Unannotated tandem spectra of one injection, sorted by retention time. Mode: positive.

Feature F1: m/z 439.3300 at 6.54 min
121.033 17
123.125 17
133.102 17
149.026 21
149.132 10
171.120 12
187.150 10
189.055 12
207.067 96
265.109 100
277.074 17
285.218 10
339.123 17
421.348 16

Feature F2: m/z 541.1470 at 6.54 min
149.026 70
189.054 14
207.064 41
229.047 100
265.100 32
265.110 87
295.110 18
295.128 36
328.138 16
335.110 14
421.099 15
421.124 20
424.251 15
524.181 15

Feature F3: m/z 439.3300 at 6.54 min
133.071 9
149.021 23
149.030 16
149.132 11
189.060 20
203.181 9
207.066 100
208.074 14
251.741 9
254.221 9
265.106 53
265.119 24
266.105 10
421.340 8

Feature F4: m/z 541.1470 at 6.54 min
149.024 38
196.027 11
207.071 63
229.048 100
265.105 67
277.089 15
354.170 11
401.284 14
401.335 12
407.787 22
421.112 26
483.128 18
484.841 12
532.865 23

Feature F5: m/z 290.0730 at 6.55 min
105.032 9
105.038 7
173.059 7
174.024 7
219.019 15
219.089 11
233.032 23
234.042 11
247.044 7
247.058 10
247.089 11
260.058 47
261.059 9
275.080 100

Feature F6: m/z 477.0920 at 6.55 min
120.082 43
135.079 38
137.138 38
202.169 93
207.063 63
228.097 36
230.160 55
265.131 40
267.165 43
296.062 42
304.096 100
305.196 40
395.116 42
436.145 78

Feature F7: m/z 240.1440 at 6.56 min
113.096 17
124.901 12
143.093 18
146.071 13
159.114 14
184.113 22
195.111 22
196.109 36
198.128 44
210.113 20
210.129 100
211.135 41
225.149 34
226.158 14

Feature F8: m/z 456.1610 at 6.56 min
149.022 4
189.056 6
207.066 33
208.071 4
215.091 3
247.101 2
265.108 100
266.113 14
277.060 2
277.075 6
335.114 4
421.139 2
421.159 3

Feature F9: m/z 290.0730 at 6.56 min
173.064 5
188.046 6
219.092 9
232.029 7
232.039 6
233.034 42
234.037 8
247.076 7
247.084 14
260.054 28
260.064 9
261.065 6
275.082 100
276.085 14

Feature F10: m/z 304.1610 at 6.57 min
80.064 10
81.074 9
107.050 17
131.086 11
135.080 100
135.093 15
136.092 24
159.081 53
161.097 12
177.094 14
233.055 9
287.084 9
287.168 8
287.247 11

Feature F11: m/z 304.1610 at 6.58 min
121.027 8
135.052 7
135.082 100
159.081 29
159.090 16
161.098 17
165.093 9
177.087 15
177.097 9
187.083 8
204.034 7
206.094 8
276.205 10
287.163 11

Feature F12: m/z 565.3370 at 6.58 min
158.145 54
200.139 41
208.075 100
214.183 42
228.165 50
294.187 45
298.134 78
347.135 41
414.132 55
437.317 41
455.158 45
483.224 64
503.098 53
525.146 56

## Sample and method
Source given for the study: cover crops
Study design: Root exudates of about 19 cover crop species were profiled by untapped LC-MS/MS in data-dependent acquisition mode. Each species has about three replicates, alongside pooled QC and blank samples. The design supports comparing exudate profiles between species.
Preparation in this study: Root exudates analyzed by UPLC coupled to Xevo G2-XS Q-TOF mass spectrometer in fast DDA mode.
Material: root exudate
Title: CoverCrop RootExudates LCMS/MS DDA
